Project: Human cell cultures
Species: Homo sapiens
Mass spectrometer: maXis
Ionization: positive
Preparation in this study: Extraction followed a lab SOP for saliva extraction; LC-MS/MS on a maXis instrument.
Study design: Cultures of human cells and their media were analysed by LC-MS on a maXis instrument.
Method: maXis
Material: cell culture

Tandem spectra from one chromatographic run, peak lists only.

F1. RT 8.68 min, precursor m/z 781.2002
data = {168.0335: 409, 191.9058: 386, 195.1437: 495, 212.0753: 381, 223.0612: 427, 225.0609: 658, 286.0142: 717, 299.0620: 472, 337.1622: 418, 343.0188: 395, 355.0620: 413, 357.0741: 454, 361.0238: 490, 371.0958: 999, 373.0954: 636, 398.1989: 427, 431.0935: 422, 446.1158: 527, 482.6610: 413, 694.9971: 459, 744.1899: 400, 778.2411: 395}

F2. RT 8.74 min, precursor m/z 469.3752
data = {152.0769: 80, 200.8577: 67, 203.1428: 47, 284.8341: 69, 299.9377: 55, 309.2778: 69, 329.1697: 52, 388.6617: 18, 390.1325: 25, 435.3938: 42, 451.3631: 68, 466.2964: 80, 469.3715: 999}

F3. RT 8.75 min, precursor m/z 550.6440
data = {126.0711: 733, 298.3438: 999, 312.2857: 333, 335.0375: 566, 372.0143: 433, 381.1442: 375, 384.7271: 541, 472.3152: 500, 477.3835: 483, 548.4389: 408}

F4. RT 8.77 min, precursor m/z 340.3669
data = {111.0035: 764, 204.0393: 693, 209.0830: 448, 228.2225: 999, 239.0908: 530, 323.1446: 561, 338.3366: 561}

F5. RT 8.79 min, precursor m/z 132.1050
data = {86.0977: 567, 99.5110: 272, 132.1022: 999}

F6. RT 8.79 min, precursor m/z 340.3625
data = {152.1516: 212, 174.0093: 262, 187.0809: 217, 279.1577: 144, 321.2651: 195, 340.3589: 999}

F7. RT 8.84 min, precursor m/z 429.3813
data = {163.1102: 361, 164.1135: 188, 165.0926: 999, 166.0980: 128, 168.0502: 134, 175.1132: 214, 177.0897: 254, 177.1242: 68, 189.1321: 119, 194.1305: 113, 201.1279: 158, 205.1197: 152, 219.1369: 233, 233.1487: 111, 255.0619: 160, 283.1148: 151, 289.2197: 171, 338.2837: 81, 369.1498: 124, 373.1646: 152, 384.7403: 109, 427.2467: 211}

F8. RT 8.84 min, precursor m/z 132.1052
data = {86.0961: 507, 132.1052: 999}

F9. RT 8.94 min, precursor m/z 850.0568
data = {102.0741: 364, 168.0376: 660, 190.1108: 245, 225.0307: 314, 279.2856: 216, 285.0124: 353, 302.8137: 292, 329.1440: 252, 355.0674: 238, 356.0714: 234, 365.7704: 249, 411.9520: 260, 463.3818: 307, 564.5989: 227, 690.8384: 216, 715.3032: 227, 808.0189: 999, 809.0078: 361, 813.5586: 281, 847.2364: 267, 848.5114: 216, 850.0640: 299}

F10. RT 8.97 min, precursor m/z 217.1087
data = {87.9783: 358, 133.9303: 295, 173.9877: 223, 174.9965: 270, 175.1027: 316, 217.1057: 999}

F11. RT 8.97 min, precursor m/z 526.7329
data = {150.9992: 234, 188.8764: 193, 190.0639: 234, 190.8969: 999, 191.9077: 312, 216.0003: 362, 239.0905: 386, 253.1416: 370, 271.1122: 403, 293.0139: 407, 320.8583: 201, 329.9144: 386, 331.9060: 275, 349.8064: 193, 361.2353: 296, 369.0749: 300, 369.2415: 280, 411.1830: 238, 464.7950: 185, 489.0849: 144, 524.6073: 222, 524.9584: 214}

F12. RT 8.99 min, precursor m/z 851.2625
data = {223.0703: 279, 224.0636: 214, 266.9980: 172, 281.0544: 268, 285.0138: 302, 297.0833: 279, 299.0676: 766, 301.0571: 228, 355.0660: 999, 356.0739: 466, 357.0645: 462, 358.0701: 189, 359.0206: 238, 360.0248: 206, 371.1030: 623, 372.1047: 379, 373.1092: 249, 429.0934: 170, 445.1228: 401, 446.1205: 258, 519.1282: 195, 808.0105: 382}

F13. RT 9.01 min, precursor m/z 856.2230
data = {225.0457: 49, 268.0027: 79, 269.9892: 51, 301.0637: 91, 341.0236: 73, 342.0277: 55, 343.0206: 50, 344.0219: 50, 356.0814: 107, 357.0746: 167, 358.0621: 92, 360.0298: 54, 371.0934: 86, 373.0938: 67, 374.0899: 62, 429.0821: 69, 446.1197: 75, 447.1189: 57, 448.1244: 115, 506.1067: 48, 820.2271: 56, 856.2147: 999}

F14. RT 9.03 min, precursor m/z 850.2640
data = {86.0995: 327, 168.0450: 290, 242.8624: 287, 245.9378: 270, 247.9288: 297, 281.0543: 500, 283.9675: 267, 299.0587: 651, 341.0226: 368, 342.7687: 253, 355.0817: 327, 356.0678: 729, 357.0700: 402, 361.0404: 287, 371.0981: 827, 373.0994: 432, 431.9510: 277, 446.1505: 435, 531.6560: 307, 675.9885: 287, 679.5049: 263, 808.0030: 999}

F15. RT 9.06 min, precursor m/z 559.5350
data = {146.9115: 754, 168.0400: 581, 186.1007: 377, 195.8024: 377, 291.2319: 438, 310.8444: 999, 327.2853: 632, 387.7521: 816, 499.4071: 357, 500.8568: 326, 512.7558: 703, 516.9910: 683, 556.2511: 622, 557.2846: 959, 557.3777: 530, 557.4875: 438}

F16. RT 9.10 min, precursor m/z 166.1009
data = {124.0458: 155, 124.0861: 211, 149.0897: 107, 150.0739: 97, 164.0798: 172, 166.1008: 999}

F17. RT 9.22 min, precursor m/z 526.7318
data = {179.1080: 276, 182.9002: 393, 190.9037: 999, 216.0052: 240, 218.8239: 81, 237.9707: 384, 284.0818: 294, 310.1475: 375, 319.9192: 434, 328.9113: 249, 355.8864: 280, 357.1538: 253, 360.1287: 371, 423.2662: 249, 439.2322: 253, 480.8879: 321, 487.3809: 113, 507.4898: 158, 523.3332: 230, 523.5476: 230, 523.6024: 506, 524.3823: 664}

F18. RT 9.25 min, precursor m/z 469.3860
data = {80.9485: 274, 140.9086: 93, 206.9688: 249, 212.9325: 340, 221.0771: 101, 267.1214: 214, 271.1400: 175, 277.1812: 170, 295.8512: 126, 303.1308: 156, 333.1577: 167, 336.8172: 107, 341.1380: 153, 358.9413: 192, 410.2647: 93, 425.7350: 222, 439.9591: 238, 449.3871: 118, 467.2663: 235, 467.3614: 145, 469.3901: 999}

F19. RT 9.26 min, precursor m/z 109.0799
data = {109.0735: 999}

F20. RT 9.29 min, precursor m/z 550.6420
data = {111.1194: 220, 183.2123: 280, 263.1183: 243, 265.2499: 180, 267.0732: 183, 282.2796: 409, 296.3036: 369, 298.3456: 200, 299.3340: 273, 305.1339: 999, 316.8793: 153, 331.9207: 226, 337.2424: 156, 351.3724: 320, 383.0186: 200, 396.3580: 173, 420.9681: 213, 490.3900: 97, 507.3293: 176, 515.3750: 136, 528.4879: 196, 546.4512: 100}

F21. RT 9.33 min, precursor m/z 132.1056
data = {86.0963: 237, 87.1019: 206, 132.1040: 999}

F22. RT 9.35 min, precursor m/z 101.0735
data = {101.0730: 999}

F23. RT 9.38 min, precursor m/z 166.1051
data = {120.0808: 430, 124.0905: 645, 132.1211: 193, 148.0899: 999}

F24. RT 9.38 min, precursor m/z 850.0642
data = {185.8862: 112, 235.9771: 172, 257.1362: 95, 288.0018: 137, 315.9447: 106, 328.9654: 133, 361.1989: 107, 379.2146: 160, 384.3335: 113, 384.7406: 96, 388.9732: 106, 413.1284: 100, 439.9694: 133, 444.6789: 109, 451.2743: 117, 592.0220: 93, 675.9603: 133, 677.0080: 123, 696.0186: 97, 807.9978: 999, 809.0419: 212, 847.4952: 123}

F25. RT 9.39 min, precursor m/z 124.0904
data = {123.0926: 125, 124.0882: 999, 124.1231: 15}

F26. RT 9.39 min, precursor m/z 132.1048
data = {86.0981: 960, 99.5126: 205, 112.5191: 252, 132.1053: 999}

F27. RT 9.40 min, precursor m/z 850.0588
data = {155.9839: 99, 177.9860: 124, 223.0616: 107, 235.1688: 119, 266.9841: 105, 280.9651: 103, 284.8227: 69, 297.0841: 70, 336.2238: 95, 341.0037: 66, 349.9762: 80, 355.3293: 75, 359.0575: 86, 430.0758: 99, 462.7265: 105, 523.9529: 132, 543.9672: 88, 563.9728: 69, 770.0162: 70, 807.9966: 999, 809.0031: 248, 850.0502: 609}

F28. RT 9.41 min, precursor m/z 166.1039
data = {124.0910: 876, 125.0810: 528, 149.0696: 999}

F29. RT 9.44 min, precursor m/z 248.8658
data = {80.9521: 999, 80.9865: 140, 221.9294: 86}

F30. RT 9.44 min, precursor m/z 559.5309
data = {81.1156: 255, 178.0563: 715, 190.0161: 627, 199.1155: 999, 309.1657: 529, 374.1093: 842, 384.7411: 676, 393.0991: 598, 394.2721: 578, 445.2328: 382, 497.2215: 313, 557.2422: 108, 557.3146: 411}
